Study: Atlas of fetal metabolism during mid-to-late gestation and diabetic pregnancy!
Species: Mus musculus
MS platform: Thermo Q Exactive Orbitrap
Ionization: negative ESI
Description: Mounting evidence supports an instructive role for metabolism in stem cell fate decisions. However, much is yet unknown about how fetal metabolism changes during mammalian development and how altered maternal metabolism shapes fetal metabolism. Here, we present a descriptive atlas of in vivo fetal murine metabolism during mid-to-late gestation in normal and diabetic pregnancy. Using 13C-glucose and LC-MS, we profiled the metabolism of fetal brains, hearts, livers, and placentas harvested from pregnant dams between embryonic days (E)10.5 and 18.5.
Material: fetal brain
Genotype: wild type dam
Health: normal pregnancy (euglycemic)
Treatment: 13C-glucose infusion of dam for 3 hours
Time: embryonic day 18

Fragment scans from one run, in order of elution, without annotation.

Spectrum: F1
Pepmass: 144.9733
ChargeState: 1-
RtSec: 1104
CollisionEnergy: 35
peaks:
  56.994: 100
  60.991: 14
  100.984: 18

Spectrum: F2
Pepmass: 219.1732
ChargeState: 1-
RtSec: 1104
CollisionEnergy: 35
peaks:
  219.086: 1
  219.173: 100
  219.218: 1
  219.250: 1
  219.272: 1

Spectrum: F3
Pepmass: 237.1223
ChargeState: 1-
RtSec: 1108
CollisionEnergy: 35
peaks:
  60.935: 4
  65.084: 3
  139.988: 3
  166.052: 16
  188.937: 5
  193.133: 24
  237.123: 100

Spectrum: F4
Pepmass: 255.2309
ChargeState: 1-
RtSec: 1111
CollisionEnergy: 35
peaks:
  50.980: 1
  106.105: 1
  133.868: 1
  255.231: 100

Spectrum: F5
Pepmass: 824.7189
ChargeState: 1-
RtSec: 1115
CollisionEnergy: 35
peaks:
  87.885: 71
  133.076: 93
  183.874: 85
  270.835: 84
  764.214: 100

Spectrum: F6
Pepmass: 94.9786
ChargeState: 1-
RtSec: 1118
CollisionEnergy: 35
peaks:
  76.968: 100
  94.979: 89

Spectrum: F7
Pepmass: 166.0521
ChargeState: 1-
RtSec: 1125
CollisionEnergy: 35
peaks:
  56.994: 3
  60.991: 9
  68.994: 21
  79.955: 33
  80.963: 3
  122.965: 29
  140.976: 12
  166.052: 100

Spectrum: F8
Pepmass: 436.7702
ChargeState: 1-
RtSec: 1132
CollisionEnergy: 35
peaks:
  236.859: 100
  254.870: 4

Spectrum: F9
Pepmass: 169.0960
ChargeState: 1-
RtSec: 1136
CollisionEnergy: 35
peaks:
  56.964: 8
  125.095: 26
  142.122: 20
  153.088: 11
  169.096: 100

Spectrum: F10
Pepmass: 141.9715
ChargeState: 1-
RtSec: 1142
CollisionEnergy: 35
peaks:
  60.992: 31
  62.946: 25
  75.993: 35
  97.982: 100

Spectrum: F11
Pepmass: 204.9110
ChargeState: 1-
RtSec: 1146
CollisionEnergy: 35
peaks:
  56.994: 80
  59.984: 18
  72.968: 6
  99.041: 4
  114.963: 16
  120.970: 4
  204.911: 100

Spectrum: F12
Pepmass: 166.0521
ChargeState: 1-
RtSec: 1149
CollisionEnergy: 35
peaks:
  68.994: 16
  79.955: 35
  80.963: 2
  122.965: 3
  140.976: 2
  166.052: 100

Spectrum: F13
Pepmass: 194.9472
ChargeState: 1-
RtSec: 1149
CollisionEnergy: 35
peaks:
  94.991: 100
  150.945: 9

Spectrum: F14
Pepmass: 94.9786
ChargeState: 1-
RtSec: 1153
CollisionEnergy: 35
peaks:
  76.968: 100
  94.979: 77

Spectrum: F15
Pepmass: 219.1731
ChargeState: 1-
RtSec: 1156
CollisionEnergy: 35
peaks:
  60.991: 3
  219.173: 100

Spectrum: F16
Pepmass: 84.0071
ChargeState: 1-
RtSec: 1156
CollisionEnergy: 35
peaks:
  58.643: 83
  59.687: 100
  60.749: 90
  75.828: 92
  79.191: 93

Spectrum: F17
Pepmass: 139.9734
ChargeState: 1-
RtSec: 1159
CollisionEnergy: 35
peaks:
  56.994: 5
  60.991: 44
  72.968: 17
  74.992: 11
  78.957: 11
  95.984: 100
  134.919: 6

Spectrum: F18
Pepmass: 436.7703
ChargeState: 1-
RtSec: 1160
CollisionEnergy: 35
peaks:
  236.859: 100

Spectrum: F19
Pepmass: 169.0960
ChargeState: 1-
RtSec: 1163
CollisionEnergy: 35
peaks:
  54.076: 6
  71.012: 8
  81.951: 7
  125.095: 24
  142.122: 15
  169.096: 100

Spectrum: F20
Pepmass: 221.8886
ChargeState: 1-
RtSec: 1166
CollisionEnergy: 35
peaks:
  56.994: 100
  59.984: 30
  72.968: 22
  74.966: 21
  74.992: 25
  114.964: 22
  156.938: 19
  166.052: 30

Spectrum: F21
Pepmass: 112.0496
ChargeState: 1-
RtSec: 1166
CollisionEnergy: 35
peaks:
  50.359: 4
  65.223: 5
  66.814: 5
  67.848: 4
  68.994: 46
  84.052: 4
  86.738: 4
  112.050: 100

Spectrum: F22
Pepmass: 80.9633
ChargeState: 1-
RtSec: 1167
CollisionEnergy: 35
peaks:
  56.504: 2
  62.809: 3
  80.963: 100

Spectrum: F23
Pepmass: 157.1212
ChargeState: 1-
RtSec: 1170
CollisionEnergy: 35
peaks:
  74.992: 58
  75.993: 8
  90.969: 9
  113.059: 4
  157.121: 100

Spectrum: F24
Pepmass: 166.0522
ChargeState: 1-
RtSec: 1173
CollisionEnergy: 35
peaks:
  68.994: 17
  79.955: 36
  80.963: 3
  166.052: 100

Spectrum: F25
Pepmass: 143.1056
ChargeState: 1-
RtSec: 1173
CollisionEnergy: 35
peaks:
  78.998: 8
  91.058: 4
  99.043: 7
  99.924: 15
  143.106: 100

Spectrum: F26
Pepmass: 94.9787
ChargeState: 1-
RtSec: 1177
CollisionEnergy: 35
peaks:
  76.968: 100
  94.979: 80

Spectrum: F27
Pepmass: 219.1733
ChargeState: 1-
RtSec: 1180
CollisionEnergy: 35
peaks:
  60.991: 1
  219.173: 100

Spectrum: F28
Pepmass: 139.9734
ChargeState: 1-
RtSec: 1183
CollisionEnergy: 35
peaks:
  60.991: 70
  72.967: 16
  74.992: 32
  78.957: 36
  95.984: 100

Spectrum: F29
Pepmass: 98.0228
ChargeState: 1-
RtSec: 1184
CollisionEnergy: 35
peaks:
  60.991: 9
  68.994: 7
  77.000: 5
  98.023: 100

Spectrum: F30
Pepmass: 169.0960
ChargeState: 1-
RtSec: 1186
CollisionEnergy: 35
peaks:
  71.012: 8
  125.095: 11
  142.122: 4
  169.096: 100

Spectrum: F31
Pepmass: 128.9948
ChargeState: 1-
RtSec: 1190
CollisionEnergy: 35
peaks:
  58.992: 85
  68.994: 71
  85.028: 9
  128.995: 100

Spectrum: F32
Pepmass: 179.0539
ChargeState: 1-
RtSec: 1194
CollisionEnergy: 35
peaks:
  56.994: 29
  71.012: 26
  78.957: 46
  87.007: 57
  90.922: 29
  94.991: 100
  108.932: 59
  161.044: 43
  179.054: 46

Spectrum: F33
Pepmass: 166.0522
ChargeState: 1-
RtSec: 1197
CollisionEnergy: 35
peaks:
  68.994: 12
  79.955: 40
  80.963: 3
  122.965: 3
  166.052: 100

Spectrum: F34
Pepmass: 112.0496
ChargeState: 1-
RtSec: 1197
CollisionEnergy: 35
peaks:
  63.004: 5
  67.001: 5
  68.994: 44
  76.047: 5
  98.002: 6
  112.050: 100

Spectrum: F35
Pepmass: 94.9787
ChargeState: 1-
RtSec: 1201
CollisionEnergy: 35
peaks:
  76.968: 100
  94.979: 83

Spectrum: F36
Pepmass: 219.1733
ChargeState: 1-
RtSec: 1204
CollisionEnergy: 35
peaks:
  219.096: 1
  219.139: 1
  219.173: 100
  219.218: 1
  219.263: 1

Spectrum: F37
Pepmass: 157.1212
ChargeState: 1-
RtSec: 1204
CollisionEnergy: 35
peaks:
  74.992: 62
  75.993: 10
  90.969: 77
  113.059: 4
  157.121: 100

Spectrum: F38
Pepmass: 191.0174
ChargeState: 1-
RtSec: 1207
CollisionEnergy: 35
peaks:
  78.957: 24
  85.028: 28
  87.007: 100
  111.007: 83
  152.981: 29
  156.128: 21
  164.938: 30
  168.958: 23

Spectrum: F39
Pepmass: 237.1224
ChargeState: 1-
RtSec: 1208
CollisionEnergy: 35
peaks:
  72.968: 8
  100.035: 2
  166.052: 15
  193.132: 15
  210.936: 3
  237.122: 100

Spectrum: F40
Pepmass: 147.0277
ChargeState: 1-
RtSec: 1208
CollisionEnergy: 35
peaks:
  56.884: 23
  58.590: 28
  64.685: 26
  91.242: 34
  118.266: 30
  120.300: 28
  147.027: 100

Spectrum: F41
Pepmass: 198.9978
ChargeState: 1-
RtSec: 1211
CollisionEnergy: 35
peaks:
  58.992: 23
  60.991: 7
  68.994: 26
  128.995: 100
  146.986: 13
  154.958: 7

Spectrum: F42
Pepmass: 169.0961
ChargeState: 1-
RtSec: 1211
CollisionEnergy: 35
peaks:
  55.943: 4
  71.012: 6
  94.991: 5
  125.095: 11
  169.096: 100

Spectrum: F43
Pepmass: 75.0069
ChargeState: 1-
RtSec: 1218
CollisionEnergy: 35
peaks:
  55.410: 2
  61.813: 2
  64.986: 2
  72.343: 2
  72.991: 5
  73.028: 2
  75.007: 100

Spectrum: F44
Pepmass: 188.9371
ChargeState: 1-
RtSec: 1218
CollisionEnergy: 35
peaks:
  56.994: 66
  59.983: 11
  99.041: 4
  114.963: 11
  130.983: 4
  138.034: 4
  148.960: 17
  188.937: 100

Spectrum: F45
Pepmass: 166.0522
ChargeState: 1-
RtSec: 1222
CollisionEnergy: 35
peaks:
  60.991: 2
  68.994: 11
  79.955: 34
  80.963: 3
  122.965: 5
  140.976: 2
  166.052: 100

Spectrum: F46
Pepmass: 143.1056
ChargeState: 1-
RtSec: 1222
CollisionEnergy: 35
peaks:
  76.989: 35
  78.998: 8
  99.043: 6
  99.924: 27
  143.106: 100

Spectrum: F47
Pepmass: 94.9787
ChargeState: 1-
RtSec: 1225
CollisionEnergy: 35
peaks:
  76.968: 100
  94.979: 85

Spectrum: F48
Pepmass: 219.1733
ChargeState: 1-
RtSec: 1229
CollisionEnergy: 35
peaks:
  219.075: 1
  219.097: 1
  219.128: 1
  219.173: 100
  219.261: 1

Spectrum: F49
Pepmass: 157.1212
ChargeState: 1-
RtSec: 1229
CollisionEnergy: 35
peaks:
  74.992: 18
  90.969: 100
  113.058: 4
  157.121: 64

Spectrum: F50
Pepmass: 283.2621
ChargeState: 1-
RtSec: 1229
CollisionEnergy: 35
peaks:
  63.904: 2
  64.935: 2
  166.052: 7
  200.955: 3
  216.928: 2
  256.923: 6
  283.262: 100

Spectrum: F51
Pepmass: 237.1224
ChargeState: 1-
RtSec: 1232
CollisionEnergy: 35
peaks:
  59.012: 2
  166.052: 17
  186.953: 2
  193.132: 12
  237.122: 100

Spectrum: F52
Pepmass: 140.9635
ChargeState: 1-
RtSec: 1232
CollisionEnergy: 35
peaks:
  56.994: 5
  74.992: 100
  75.993: 4

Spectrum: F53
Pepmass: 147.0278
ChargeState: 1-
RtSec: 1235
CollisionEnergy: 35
peaks:
  51.727: 36
  63.362: 44
  65.821: 40
  73.577: 40
  108.475: 45
  108.905: 40
  113.382: 43
  116.195: 39
  135.656: 38
  147.027: 100

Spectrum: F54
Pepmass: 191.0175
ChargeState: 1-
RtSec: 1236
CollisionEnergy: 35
peaks:
  71.037: 11
  87.007: 65
  97.018: 14
  111.007: 100
  164.937: 37
  168.959: 24

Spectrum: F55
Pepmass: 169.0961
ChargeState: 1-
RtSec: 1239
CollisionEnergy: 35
peaks:
  57.987: 4
  66.034: 6
  71.012: 9
  74.105: 5
  94.991: 10
  125.095: 8
  158.978: 6
  169.096: 100

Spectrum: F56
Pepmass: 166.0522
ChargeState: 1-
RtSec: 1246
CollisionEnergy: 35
peaks:
  60.991: 2
  68.994: 9
  79.955: 37
  80.963: 3
  122.965: 5
  140.976: 3
  166.052: 100

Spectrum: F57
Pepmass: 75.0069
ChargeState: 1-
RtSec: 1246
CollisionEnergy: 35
peaks:
  50.823: 2
  58.007: 2
  72.991: 6
  75.007: 100

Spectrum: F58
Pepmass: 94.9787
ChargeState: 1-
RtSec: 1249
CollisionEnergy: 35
peaks:
  76.968: 100
  94.979: 81

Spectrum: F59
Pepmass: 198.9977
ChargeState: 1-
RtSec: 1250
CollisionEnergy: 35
peaks:
  58.992: 20
  68.994: 25
  78.957: 5
  128.995: 100
  146.985: 14
  154.958: 14

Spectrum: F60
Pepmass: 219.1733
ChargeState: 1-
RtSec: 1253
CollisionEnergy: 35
peaks:
  78.957: 1
  219.173: 100

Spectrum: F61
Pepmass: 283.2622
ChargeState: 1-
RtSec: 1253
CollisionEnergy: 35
peaks:
  83.922: 2
  112.840: 2
  147.131: 3
  161.098: 2
  161.861: 3
  166.052: 8
  202.094: 3
  256.921: 7
  283.262: 100

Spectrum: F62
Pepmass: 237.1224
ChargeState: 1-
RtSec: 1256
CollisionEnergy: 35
peaks:
  64.922: 2
  70.879: 2
  70.973: 2
  92.924: 2
  131.135: 2
  150.127: 3
  166.052: 12
  193.132: 15
  237.122: 100

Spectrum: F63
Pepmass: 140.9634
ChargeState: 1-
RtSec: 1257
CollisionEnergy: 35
peaks:
  56.994: 5
  74.992: 100
  75.993: 5

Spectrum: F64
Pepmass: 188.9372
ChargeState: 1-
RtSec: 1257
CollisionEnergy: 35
peaks:
  56.994: 58
  59.984: 10
  65.024: 3
  114.963: 9
  148.960: 22
  162.958: 3
  188.937: 100

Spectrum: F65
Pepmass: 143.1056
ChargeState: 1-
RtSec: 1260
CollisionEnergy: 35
peaks:
  55.969: 4
  74.992: 4
  76.989: 44
  78.998: 6
  99.043: 7
  99.924: 20
  138.901: 5
  143.105: 100

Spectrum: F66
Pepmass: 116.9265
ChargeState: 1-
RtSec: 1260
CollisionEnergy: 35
peaks:
  59.012: 3
  60.991: 76
  72.968: 25
  73.028: 26
  74.992: 5
  99.924: 15
  116.926: 100

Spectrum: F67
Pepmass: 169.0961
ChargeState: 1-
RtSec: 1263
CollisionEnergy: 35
peaks:
  71.012: 5
  85.934: 5
  94.991: 6
  125.095: 16
  142.122: 9
  150.935: 8
  153.090: 7
  169.096: 100

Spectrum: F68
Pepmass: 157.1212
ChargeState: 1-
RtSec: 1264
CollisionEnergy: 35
peaks:
  74.992: 9
  78.957: 4
  90.969: 100
  157.121: 64

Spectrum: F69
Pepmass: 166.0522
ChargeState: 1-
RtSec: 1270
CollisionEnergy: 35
peaks:
  60.991: 1
  68.994: 9
  79.955: 35
  80.963: 3
  122.966: 4
  140.976: 2
  166.052: 100

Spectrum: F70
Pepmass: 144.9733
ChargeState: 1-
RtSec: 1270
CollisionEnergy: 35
peaks:
  56.994: 100
  60.991: 14
  71.048: 6
  80.991: 5
  83.048: 15
  100.984: 17
  101.059: 24
  120.070: 5

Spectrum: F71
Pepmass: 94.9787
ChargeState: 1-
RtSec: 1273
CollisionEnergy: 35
peaks:
  76.968: 100
  94.979: 84

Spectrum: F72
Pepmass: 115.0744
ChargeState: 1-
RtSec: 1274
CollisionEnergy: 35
peaks:
  51.905: 5
  59.012: 7
  71.012: 100
  71.048: 16
  72.015: 7
  74.992: 20
  98.898: 6
  115.074: 78

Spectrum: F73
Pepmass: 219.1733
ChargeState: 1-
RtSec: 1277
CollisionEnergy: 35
peaks:
  219.088: 1
  219.129: 1
  219.173: 100
  219.208: 1
  219.249: 1
  219.269: 1

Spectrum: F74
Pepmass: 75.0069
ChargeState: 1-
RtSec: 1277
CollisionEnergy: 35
peaks:
  53.415: 3
  60.792: 2
  66.299: 3
  72.991: 5
  73.027: 3
  75.007: 100

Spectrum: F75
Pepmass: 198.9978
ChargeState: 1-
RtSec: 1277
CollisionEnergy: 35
peaks:
  58.992: 23
  68.994: 25
  78.957: 6
  128.995: 100
  146.985: 13
  154.957: 14

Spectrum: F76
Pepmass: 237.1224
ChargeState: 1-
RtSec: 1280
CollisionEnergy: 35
peaks:
  57.017: 2
  59.012: 2
  65.091: 2
  78.957: 3
  151.004: 2
  166.052: 16
  193.132: 15
  237.122: 100

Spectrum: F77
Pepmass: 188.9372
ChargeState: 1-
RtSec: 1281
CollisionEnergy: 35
peaks:
  56.994: 67
  59.984: 15
  74.992: 4
  98.003: 4
  100.922: 3
  111.874: 4
  114.963: 12
  148.960: 23
  181.925: 4
  188.937: 100

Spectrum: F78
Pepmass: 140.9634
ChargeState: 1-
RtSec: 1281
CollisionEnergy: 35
peaks:
  74.992: 100
  75.993: 5

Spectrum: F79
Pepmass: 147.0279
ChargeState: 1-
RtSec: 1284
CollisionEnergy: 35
peaks:
  54.975: 44
  66.079: 43
  87.007: 74
  147.028: 100

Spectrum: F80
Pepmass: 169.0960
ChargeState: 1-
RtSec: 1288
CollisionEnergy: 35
peaks:
  52.984: 4
  55.003: 4
  71.012: 10
  89.972: 5
  94.991: 10
  106.880: 5
  125.095: 17
  141.012: 6
  142.123: 7
  150.935: 6
  169.096: 100

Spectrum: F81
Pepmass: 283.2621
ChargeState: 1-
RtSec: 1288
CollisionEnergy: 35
peaks:
  166.052: 13
  179.069: 3
  256.920: 4
  283.262: 100

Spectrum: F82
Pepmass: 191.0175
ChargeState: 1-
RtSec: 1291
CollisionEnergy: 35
peaks:
  87.007: 74
  111.007: 100
  164.937: 62
  166.052: 20
  168.959: 28

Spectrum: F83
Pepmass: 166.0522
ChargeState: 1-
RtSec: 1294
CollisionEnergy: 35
peaks:
  68.994: 9
  79.955: 35
  80.963: 3
  122.965: 4
  140.976: 3
  166.052: 100

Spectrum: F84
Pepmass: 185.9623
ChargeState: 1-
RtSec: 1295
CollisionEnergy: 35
peaks:
  75.045: 38
  115.959: 94
  125.095: 100

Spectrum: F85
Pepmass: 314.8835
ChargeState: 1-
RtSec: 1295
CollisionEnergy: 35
peaks:
  51.771: 7
  53.547: 8
  59.809: 8
  60.412: 7
  61.225: 7
  73.607: 7
  90.800: 9
  91.241: 11
  110.574: 10
  274.891: 23
  296.872: 100
  314.883: 73

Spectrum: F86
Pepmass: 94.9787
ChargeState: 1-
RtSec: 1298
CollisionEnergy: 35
peaks:
  76.968: 100
  94.979: 90

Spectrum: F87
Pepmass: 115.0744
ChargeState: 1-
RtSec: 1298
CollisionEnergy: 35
peaks:
  59.012: 9
  68.994: 15
  71.012: 100
  71.048: 24
  74.992: 26
  87.055: 7
  98.022: 8
  115.074: 76

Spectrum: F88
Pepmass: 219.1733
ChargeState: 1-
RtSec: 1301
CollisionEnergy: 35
peaks:
  78.957: 1
  219.173: 100

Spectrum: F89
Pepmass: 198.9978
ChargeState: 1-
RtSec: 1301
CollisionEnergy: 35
peaks:
  58.992: 24
  68.994: 27
  78.957: 7
  128.995: 100
  146.985: 15
  154.958: 14

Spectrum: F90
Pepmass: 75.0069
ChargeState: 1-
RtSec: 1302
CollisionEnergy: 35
peaks:
  53.631: 2
  53.890: 2
  54.998: 2
  63.446: 2
  72.991: 7
  73.028: 4
  75.007: 100

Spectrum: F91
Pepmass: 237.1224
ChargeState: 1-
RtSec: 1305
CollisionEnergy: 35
peaks:
  59.939: 2
  78.957: 2
  98.094: 2
  124.929: 2
  165.987: 2
  166.052: 13
  193.133: 16
  237.122: 100
